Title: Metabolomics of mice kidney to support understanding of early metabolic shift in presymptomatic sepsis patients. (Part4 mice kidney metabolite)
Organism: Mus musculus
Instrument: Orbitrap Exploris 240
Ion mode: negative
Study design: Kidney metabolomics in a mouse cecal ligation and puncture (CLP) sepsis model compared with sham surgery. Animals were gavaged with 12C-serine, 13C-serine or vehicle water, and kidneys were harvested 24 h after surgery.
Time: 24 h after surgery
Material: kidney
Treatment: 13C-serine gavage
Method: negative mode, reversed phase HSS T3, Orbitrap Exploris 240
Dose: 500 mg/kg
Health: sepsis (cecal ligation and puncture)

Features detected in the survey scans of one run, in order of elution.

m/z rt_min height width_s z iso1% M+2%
766.039 5.52 4.3e4 3 - - -
357.225 5.53 2.2e5 3 - - -
489.167 5.53 2.1e5 3 - - -
162.982 5.53 2.0e5 7 - - -
171.116 5.53 1.8e5 3 - - -
316.188 5.53 1.3e5 3 - - -
503.101 5.53 1.2e5 3 - - -
297.122 5.53 1.1e5 3 - - -
399.083 5.53 9.9e4 3 - - -
405.073 5.53 9.8e4 4 - - -
267.080 5.53 9.2e4 4 - - -
460.214 5.53 9.0e4 3 - - -
203.082 5.53 7.5e4 5 - - -
316.152 5.53 7.2e4 5 - - -
125.036 5.53 6.8e4 3 - - -
310.118 5.53 6.1e4 3 - - -
377.974 5.53 6.0e4 3 - - -
290.057 5.53 5.8e4 3 - - -
316.057 5.53 5.2e4 3 - - -
331.115 5.53 5.1e4 3 - - -
272.047 5.53 4.6e4 3 - - -
110.976 5.53 4.5e4 4 - - -
386.005 5.54 3.1e5 4 1 13 -
375.977 5.54 2.3e5 4 - - -
388.173 5.54 1.3e5 3 - - -
463.982 5.54 1.1e5 4 - - -
375.188 5.54 8.4e4 3 - - -
365.948 5.54 7.9e4 4 - - -
375.138 5.54 6.7e4 3 - - -
367.945 5.54 5.7e4 4 - - -
316.038 5.54 4.8e4 5 - - -
357.052 5.54 4.3e4 3 - - -
320.173 5.55 2.1e5 3 - - -
505.079 5.55 1.7e5 3 - - -
550.111 5.55 1.6e5 3 - - -
504.105 5.55 1.0e5 3 - - -
427.096 5.55 9.6e4 3 - - -
274.141 5.55 8.5e4 5 - - -
168.030 5.55 8.2e4 3 - - -
505.114 5.55 7.5e4 3 - - -
371.266 5.56 2.2e5 3 - - -
351.005 5.56 1.7e5 3 - - -
426.089 5.56 1.5e5 3 - - -
453.170 5.56 1.3e5 3 - - -
392.128 5.56 1.3e5 3 - - -
435.111 5.56 1.2e5 3 - - -
434.122 5.56 8.6e4 3 - - -
117.056 5.56 8.1e4 3 - - -
481.117 5.56 6.3e4 3 - - -
366.130 5.56 4.5e4 3 - - -
419.046 5.57 3.5e5 3 - - -
467.933 5.57 3.2e5 4 1 28 -
373.209 5.57 2.4e5 3 - - -
496.055 5.57 2.4e5 3 - - -
426.072 5.57 2.4e5 3 1 30 -
147.045 5.57 2.1e5 3 - - -
497.063 5.57 2.0e5 3 - - -
318.010 5.57 1.9e5 3 - - -
381.155 5.57 1.7e5 3 - - -
661.135 5.57 1.7e5 3 - - -
312.951 5.57 1.4e5 3 - - -
254.976 5.57 1.4e5 3 - - -
459.171 5.57 1.3e5 3 - - -
322.980 5.57 1.2e5 3 - - -
377.989 5.57 1.2e5 3 1 24 -
421.043 5.57 1.0e5 3 - - -
420.035 5.57 1.0e5 3 - - -
253.968 5.57 9.5e4 3 - - -
431.076 5.57 9.1e4 3 - - -
302.172 5.57 9.0e4 2 - - -
374.049 5.57 8.9e4 3 - - -
232.059 5.57 8.8e4 3 - - -
326.992 5.57 8.3e4 3 - - -
280.041 5.57 8.2e4 3 - - -
441.045 5.57 7.8e4 2 - - -
421.927 5.57 7.7e4 3 - - -
297.938 5.57 7.5e4 3 - - -
306.999 5.57 7.0e4 3 - - -
472.077 5.57 6.8e4 3 - - -
532.032 5.57 6.6e4 3 - - -
294.030 5.57 6.6e4 3 - - -
345.178 5.57 6.4e4 3 - - -
308.007 5.57 6.4e4 3 - - -
464.045 5.57 6.2e4 3 - - -
314.948 5.57 6.2e4 3 - - -
293.939 5.57 6.0e4 3 - - -
316.963 5.57 6.0e4 3 - - -
301.933 5.57 5.7e4 3 - - -
185.947 5.57 5.7e4 7 - - -
442.052 5.57 5.5e4 3 - - -
383.151 5.57 5.3e4 3 - - -
575.006 5.57 5.1e4 3 - - -
297.978 5.57 5.0e4 3 - - -
282.007 5.57 4.8e4 3 - - -
511.108 5.58 2.8e5 3 - - -
298.965 5.58 2.1e5 4 - - -
258.146 5.58 1.6e5 5 1 15 -
367.960 5.58 1.3e5 3 - - -
408.176 5.58 1.2e5 3 - - -
244.130 5.58 1.2e5 3 - - -
455.932 5.58 1.1e5 3 - - -
288.937 5.58 1.1e5 4 - - -
354.999 5.58 1.0e5 3 - - -
630.866 5.58 4.7e4 3 - - -
256.973 5.58 4.3e4 3 - - -
392.035 5.60 2.3e5 3 - - -
382.006 5.60 1.7e5 3 1 18 35
376.981 5.60 1.1e5 5 - - -
371.977 5.60 7.7e4 3 - - -
290.934 5.60 6.9e4 4 - - -
373.974 5.60 6.5e4 2 - - -
300.963 5.60 5.9e4 4 - - -
321.972 5.60 5.4e4 4 - - -
422.987 5.60 5.3e4 4 - - -
359.230 5.60 4.8e4 3 - - -
366.952 5.60 4.6e4 4 - - -
324.913 5.60 4.5e4 4 - - -
326.911 5.60 4.5e4 3 - - -
415.232 5.61 7.5e4 3 - - -
606.306 5.61 5.6e4 3 2 58 -
158.908 5.61 4.4e4 14 - - -
207.931 5.62 1.9e5 34 - - -
197.902 5.62 1.3e5 12 - - -
286.177 5.62 1.3e5 3 - - -
170.833 5.62 1.1e5 32 - - -
123.902 5.62 8.6e4 15 - - -
133.907 5.62 7.4e4 3 - - -
511.793 5.62 6.2e4 12 - - -
163.941 5.62 5.8e4 12 - - -
465.787 5.62 5.1e4 27 - - -
223.902 5.62 5.1e4 14 - - -
522.257 5.63 7.4e4 2 - - -
308.864 5.63 5.3e4 48 - - -
304.097 5.63 5.2e4 3 - - -
336.018 5.63 4.6e4 3 - - -
126.881 5.64 2.7e5 58 - - -
201.124 5.64 2.6e5 3 - - -
128.878 5.64 1.8e5 60 - - -
183.848 5.64 1.7e5 34 - - -
172.868 5.64 1.6e5 57 - - -
187.861 5.64 1.5e5 32 - - -
765.917 5.64 1.3e5 3 2 63 -
168.836 5.64 8.5e4 14 - - -
153.900 5.64 8.2e4 34 - - -
686.348 5.64 7.8e4 3 - - -
163.847 5.64 7.7e4 11 - - -
346.047 5.64 4.6e4 3 - - -
170.871 5.65 2.5e5 58 - - -
238.858 5.65 1.0e5 12 - - -
330.167 5.65 9.2e4 3 - - -
197.890 5.65 8.5e4 12 - - -
339.838 5.65 7.5e4 12 - - -
288.156 5.65 7.0e4 4 - - -
332.183 5.65 6.7e4 3 - - -
239.053 5.66 7.8e4 4 - - -
172.830 5.66 7.6e4 12 - - -
459.221 5.66 4.4e4 3 - - -
317.126 5.67 1.1e5 3 - - -
424.057 5.67 1.0e5 3 - - -
414.029 5.67 8.5e4 3 - - -
404.000 5.67 7.9e4 3 - - -
267.073 5.67 6.6e4 3 - - -
379.060 5.67 5.7e4 3 - - -
344.183 5.67 5.1e4 3 - - -
187.109 5.69 1.4e5 3 - - -
306.008 5.69 1.2e5 3 - - -
316.036 5.69 9.4e4 3 - - -
341.984 5.69 7.2e4 3 - - -
399.273 5.69 5.7e4 3 - - -
316.151 5.69 5.2e4 6 - - -
272.162 5.69 5.2e4 3 - - -
343.981 5.69 4.8e4 3 - - -
748.436 5.70 1.1e5 3 1 38 -
248.887 5.70 9.6e4 13 - - -
492.247 5.70 8.3e4 3 - - -
257.913 5.70 7.5e4 12 - - -
240.855 5.70 7.1e4 12 - - -
256.955 5.71 1.1e5 54 - - -
189.858 5.71 1.1e5 33 - - -
231.871 5.71 9.0e4 12 - - -
238.969 5.71 8.6e4 3 - - -
141.868 5.71 4.6e4 33 - - -
332.183 5.72 1.2e5 3 - - -
815.391 5.72 7.4e4 3 1 44 -
316.188 5.72 7.2e4 3 - - -
219.863 5.72 6.1e4 12 - - -
148.879 5.72 5.3e4 14 - - -
275.880 5.72 4.9e4 13 - - -
210.950 5.72 4.8e4 44 - - -
541.263 5.72 4.3e4 3 - - -
219.845 5.73 2.0e5 12 - - -
221.842 5.73 1.4e5 12 - - -
167.928 5.73 1.0e5 12 - - -
231.135 5.73 9.7e4 3 - - -
346.162 5.73 8.3e4 3 - - -
255.822 5.73 7.1e4 12 - - -
569.342 5.73 6.3e4 3 - - -
201.889 5.73 5.8e4 11 - - -
210.885 5.73 4.8e4 28 - - -
228.846 5.73 4.3e4 5 - - -
